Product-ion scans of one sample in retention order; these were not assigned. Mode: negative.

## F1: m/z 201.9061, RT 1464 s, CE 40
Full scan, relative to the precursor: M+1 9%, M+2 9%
55.814, 4 / 99.926, 9 / 116.928, 100

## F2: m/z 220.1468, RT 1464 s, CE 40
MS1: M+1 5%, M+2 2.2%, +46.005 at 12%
134.069, 1 / 148.053, 7 / 205.123, 28 / 220.147, 100

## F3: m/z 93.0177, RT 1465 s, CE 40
65.040, 26 / 73.011, 44 / 74.991, 100 / 76.988, 58

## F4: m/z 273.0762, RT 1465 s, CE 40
61.988, 54 / 116.928, 100

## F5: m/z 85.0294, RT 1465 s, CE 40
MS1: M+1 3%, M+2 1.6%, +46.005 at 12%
57.034, 5 / 85.029, 100

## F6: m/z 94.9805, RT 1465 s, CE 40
77.970, 100 / 78.959, 5

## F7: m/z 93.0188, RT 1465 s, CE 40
65.040, 26 / 73.012, 47 / 74.991, 100 / 76.988, 64

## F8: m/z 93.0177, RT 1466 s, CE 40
65.039, 30 / 73.012, 46 / 74.991, 100 / 76.988, 60

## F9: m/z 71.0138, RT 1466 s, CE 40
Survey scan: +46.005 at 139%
64.850, 6 / 71.014, 100

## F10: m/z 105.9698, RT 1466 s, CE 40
59.996, 23 / 64.019, 23 / 65.014, 21 / 78.959, 100

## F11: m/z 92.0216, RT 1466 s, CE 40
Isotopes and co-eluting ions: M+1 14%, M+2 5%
60.966, 7 / 74.991, 24 / 75.990, 100 / 75.994, 14 / 92.021, 9

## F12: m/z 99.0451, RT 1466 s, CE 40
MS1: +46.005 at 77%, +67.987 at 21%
57.034, 100 / 99.045, 84

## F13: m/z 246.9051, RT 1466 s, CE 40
56.967, 3 / 204.121, 4 / 246.905, 100

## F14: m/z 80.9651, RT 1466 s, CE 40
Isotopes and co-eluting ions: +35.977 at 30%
62.964, 5 / 78.959, 72 / 80.965, 100

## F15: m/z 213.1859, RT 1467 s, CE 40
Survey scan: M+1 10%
137.893, 4 / 213.186, 100

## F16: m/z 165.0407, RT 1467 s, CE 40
74.991, 7 / 79.957, 49 / 91.022, 5 / 121.029, 41 / 149.009, 100 / 165.041, 20

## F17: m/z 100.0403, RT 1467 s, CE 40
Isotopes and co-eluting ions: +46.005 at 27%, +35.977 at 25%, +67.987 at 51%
58.030, 100 / 100.041, 24

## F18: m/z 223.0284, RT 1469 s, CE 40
63.944, 3 / 74.991, 10 / 78.959, 6 / 93.001, 3 / 116.928, 3 / 145.029, 3 / 149.009, 12 / 206.996, 4 / 223.028, 100

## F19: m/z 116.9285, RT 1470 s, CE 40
100.926, 100

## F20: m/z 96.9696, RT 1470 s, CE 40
78.959, 100 / 78.967, 27 / 96.969, 18

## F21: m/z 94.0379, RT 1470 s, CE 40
66.035, 10 / 76.970, 46 / 94.038, 100

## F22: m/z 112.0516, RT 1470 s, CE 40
68.996, 63 / 112.052, 100

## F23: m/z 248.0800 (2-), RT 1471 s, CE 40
91.636, 3 / 98.943, 4 / 114.779, 3 / 176.994, 4 / 184.002, 79 / 184.504, 10 / 191.009, 5 / 230.960, 4 / 232.217, 5 / 248.080, 100

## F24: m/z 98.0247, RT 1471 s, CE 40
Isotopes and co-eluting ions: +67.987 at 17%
55.160, 3 / 93.965, 2 / 98.025, 100

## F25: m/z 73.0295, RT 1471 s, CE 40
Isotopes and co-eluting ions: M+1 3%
71.014, 1 / 73.029, 100

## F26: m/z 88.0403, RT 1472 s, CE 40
56.526, 38 / 61.368, 30 / 62.482, 33 / 75.862, 43 / 88.040, 100

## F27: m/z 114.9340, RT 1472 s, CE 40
71.050, 23 / 97.029, 3 / 97.931, 27 / 114.934, 100

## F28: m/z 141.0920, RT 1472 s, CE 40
54.319, 9 / 94.416, 9 / 97.185, 9 / 138.410, 8 / 141.092, 100

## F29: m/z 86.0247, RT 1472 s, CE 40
86.000, 100 / 86.025, 34 / 86.033, 12 / 86.061, 12

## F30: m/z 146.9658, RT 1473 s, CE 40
53.901, 4 / 61.988, 100 / 85.030, 4

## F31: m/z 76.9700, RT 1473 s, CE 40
59.967, 2 / 59.985, 7 / 61.964, 1 / 76.970, 100

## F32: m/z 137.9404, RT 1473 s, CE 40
108.022, 100 / 111.938, 17 / 137.941, 9

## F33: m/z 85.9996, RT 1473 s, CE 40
86.000, 100 / 86.024, 20 / 86.033, 13 / 86.061, 17

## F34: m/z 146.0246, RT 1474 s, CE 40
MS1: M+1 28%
57.599, 3 / 61.988, 31 / 86.774, 3 / 115.411, 3 / 122.307, 4 / 131.658, 3 / 146.025, 100

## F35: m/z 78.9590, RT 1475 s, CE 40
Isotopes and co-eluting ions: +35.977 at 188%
53.996, 1 / 56.079, 1 / 58.998, 1 / 67.007, 1 / 78.959, 100

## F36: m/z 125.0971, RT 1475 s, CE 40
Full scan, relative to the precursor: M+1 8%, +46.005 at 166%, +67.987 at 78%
97.030, 18 / 125.097, 100

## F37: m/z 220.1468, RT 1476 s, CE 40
55.037, 1 / 108.892, 1 / 116.929, 1 / 148.053, 8 / 205.123, 25 / 220.147, 100

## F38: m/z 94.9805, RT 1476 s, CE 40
77.970, 100 / 78.959, 6

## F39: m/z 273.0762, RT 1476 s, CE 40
61.988, 62 / 116.929, 100

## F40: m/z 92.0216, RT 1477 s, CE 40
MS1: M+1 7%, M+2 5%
59.967, 6 / 60.967, 6 / 65.014, 8 / 74.991, 24 / 75.990, 100 / 75.994, 15 / 92.021, 15

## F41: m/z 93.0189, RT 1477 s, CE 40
65.040, 28 / 73.011, 55 / 74.991, 100 / 76.988, 67

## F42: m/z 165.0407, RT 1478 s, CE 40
74.991, 8 / 79.957, 48 / 121.029, 37 / 149.009, 100 / 165.041, 21

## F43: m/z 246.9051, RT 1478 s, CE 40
61.915, 3 / 101.084, 3 / 147.083, 3 / 173.205, 3 / 246.905, 100

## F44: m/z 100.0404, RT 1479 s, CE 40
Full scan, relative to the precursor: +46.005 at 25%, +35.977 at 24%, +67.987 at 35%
51.573, 10 / 58.030, 100 / 88.370, 12 / 100.039, 14

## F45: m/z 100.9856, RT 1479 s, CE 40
57.034, 100 / 72.997, 60

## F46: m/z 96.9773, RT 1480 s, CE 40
78.959, 100 / 78.967, 29 / 96.977, 12

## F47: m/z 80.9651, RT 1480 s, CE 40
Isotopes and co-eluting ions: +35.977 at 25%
62.964, 3 / 66.976, 3 / 78.959, 62 / 80.965, 100

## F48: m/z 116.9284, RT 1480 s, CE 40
100.926, 100

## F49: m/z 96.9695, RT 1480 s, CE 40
78.959, 100 / 78.967, 29 / 96.970, 20

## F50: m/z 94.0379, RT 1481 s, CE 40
66.035, 8 / 74.011, 2 / 75.990, 3 / 76.970, 41 / 94.038, 100

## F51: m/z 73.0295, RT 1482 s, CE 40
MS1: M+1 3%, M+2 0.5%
72.993, 1 / 73.029, 100

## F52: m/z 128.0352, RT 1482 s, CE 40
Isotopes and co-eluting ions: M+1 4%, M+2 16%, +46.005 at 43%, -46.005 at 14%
58.409, 3 / 128.035, 100

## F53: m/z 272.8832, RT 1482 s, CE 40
61.988, 34 / 116.928, 100 / 236.861, 4 / 272.883, 31

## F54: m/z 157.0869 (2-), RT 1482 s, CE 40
51.744, 28 / 78.959, 23 / 87.045, 30 / 99.045, 23 / 113.061, 33 / 113.097, 26 / 116.928, 22 / 138.911, 36 / 157.089, 100 / 230.756, 29

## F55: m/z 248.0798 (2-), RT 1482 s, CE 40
68.449, 4 / 73.335, 4 / 176.994, 8 / 184.002, 86 / 184.505, 10 / 233.390, 7 / 248.080, 100

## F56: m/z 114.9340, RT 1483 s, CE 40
71.014, 5 / 71.050, 23 / 97.931, 18 / 114.934, 100

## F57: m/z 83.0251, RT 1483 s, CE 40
55.018, 3 / 83.025, 100

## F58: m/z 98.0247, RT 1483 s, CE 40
79.955, 3 / 82.746, 3 / 98.025, 100

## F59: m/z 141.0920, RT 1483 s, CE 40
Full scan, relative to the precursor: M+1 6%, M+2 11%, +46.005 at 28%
111.121, 9 / 141.092, 100

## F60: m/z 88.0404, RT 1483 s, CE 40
60.520, 24 / 79.212, 20 / 88.040, 100

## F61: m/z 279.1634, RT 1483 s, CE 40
90.950, 5 / 96.960, 100 / 279.163, 97

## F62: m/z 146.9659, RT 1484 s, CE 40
61.988, 100

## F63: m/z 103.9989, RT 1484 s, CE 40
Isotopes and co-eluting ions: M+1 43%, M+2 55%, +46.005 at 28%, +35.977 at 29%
60.009, 100 / 68.207, 35 / 68.329, 36 / 76.625, 33 / 81.825, 37

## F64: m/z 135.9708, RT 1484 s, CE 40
109.942, 100 / 135.971, 22

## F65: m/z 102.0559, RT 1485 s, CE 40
61.988, 42 / 67.026, 9 / 73.030, 57 / 83.922, 10 / 102.056, 100

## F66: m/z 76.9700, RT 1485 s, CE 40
59.967, 3 / 59.985, 5 / 61.964, 2 / 76.970, 100

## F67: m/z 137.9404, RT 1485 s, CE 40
108.022, 100 / 111.937, 18 / 137.941, 7

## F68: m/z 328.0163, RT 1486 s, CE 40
52.912, 4 / 88.022, 5 / 92.075, 4 / 96.131, 4 / 116.929, 100 / 200.043, 5 / 229.763, 11 / 304.282, 6

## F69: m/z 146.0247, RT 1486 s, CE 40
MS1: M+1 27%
61.988, 23 / 65.462, 3 / 71.906, 3 / 84.211, 3 / 120.178, 3 / 146.025, 100

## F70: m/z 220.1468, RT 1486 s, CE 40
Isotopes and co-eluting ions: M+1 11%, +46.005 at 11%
116.929, 2 / 148.053, 6 / 205.123, 27 / 220.147, 100

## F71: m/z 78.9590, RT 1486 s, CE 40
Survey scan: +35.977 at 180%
57.936, 1 / 78.959, 100

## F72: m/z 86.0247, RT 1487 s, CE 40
86.000, 100 / 86.006, 13 / 86.025, 30 / 86.061, 10

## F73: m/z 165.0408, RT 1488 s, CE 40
74.991, 6 / 79.957, 52 / 80.965, 5 / 91.022, 4 / 121.029, 42 / 149.009, 100 / 165.041, 21

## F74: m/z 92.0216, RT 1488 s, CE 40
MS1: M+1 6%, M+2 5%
59.967, 8 / 60.967, 9 / 65.014, 7 / 74.991, 25 / 75.990, 100 / 75.994, 16 / 92.021, 9

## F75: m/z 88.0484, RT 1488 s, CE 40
50.646, 10 / 57.127, 11 / 63.870, 10 / 66.651, 12 / 70.166, 10 / 74.940, 12 / 84.601, 12 / 84.607, 11 / 88.048, 100

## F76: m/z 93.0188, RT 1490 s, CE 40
65.040, 30 / 73.011, 47 / 74.991, 100 / 76.988, 64

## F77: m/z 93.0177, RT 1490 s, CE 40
65.039, 29 / 73.011, 46 / 74.991, 100 / 76.988, 57

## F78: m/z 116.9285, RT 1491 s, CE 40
100.926, 100

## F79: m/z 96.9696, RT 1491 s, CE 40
78.959, 100 / 78.967, 30 / 96.970, 17

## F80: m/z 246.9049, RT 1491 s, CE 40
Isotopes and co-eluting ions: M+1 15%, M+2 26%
146.156, 3 / 170.937, 3 / 177.076, 4 / 246.905, 100

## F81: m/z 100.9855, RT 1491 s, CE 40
53.292, 58 / 56.995, 100 / 57.034, 67

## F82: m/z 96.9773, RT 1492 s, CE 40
78.959, 100 / 78.967, 29 / 96.977, 12

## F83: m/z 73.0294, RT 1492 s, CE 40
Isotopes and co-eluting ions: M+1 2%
72.993, 1 / 73.029, 100

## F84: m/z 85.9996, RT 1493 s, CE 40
54.292, 10 / 55.275, 10 / 64.514, 9 / 86.000, 100

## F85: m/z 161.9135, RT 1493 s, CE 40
61.988, 4 / 115.921, 100 / 161.913, 16

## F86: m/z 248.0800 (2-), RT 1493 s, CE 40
83.813, 4 / 104.253, 4 / 176.995, 5 / 184.002, 90 / 184.503, 8 / 207.591, 4 / 227.159, 4 / 230.201, 6 / 230.221, 5 / 248.080, 100 / 287.038, 4

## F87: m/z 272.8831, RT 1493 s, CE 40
61.988, 33 / 116.928, 100 / 272.883, 28

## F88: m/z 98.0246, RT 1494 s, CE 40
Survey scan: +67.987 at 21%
53.099, 3 / 74.621, 3 / 75.900, 3 / 98.025, 100

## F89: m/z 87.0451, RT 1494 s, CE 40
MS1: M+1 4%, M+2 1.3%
78.959, 3 / 87.045, 100

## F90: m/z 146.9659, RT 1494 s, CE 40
61.988, 100

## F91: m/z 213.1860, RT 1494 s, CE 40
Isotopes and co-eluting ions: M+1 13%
56.945, 4 / 63.020, 4 / 213.186, 100

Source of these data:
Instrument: Thermo Q Exactive HF-X Orbitrap
Preparation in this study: Tissue (10 mg) extracted in 80% methanol with heavy-labelled internal standards; HILIC ZIC-pHILIC pH 9; Q Exactive HF-X, positive/negative polarity switching, full MS; pooled QC injected regularly.
Run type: pooled QC
Method: data-dependent MS/MS, negative mode
Run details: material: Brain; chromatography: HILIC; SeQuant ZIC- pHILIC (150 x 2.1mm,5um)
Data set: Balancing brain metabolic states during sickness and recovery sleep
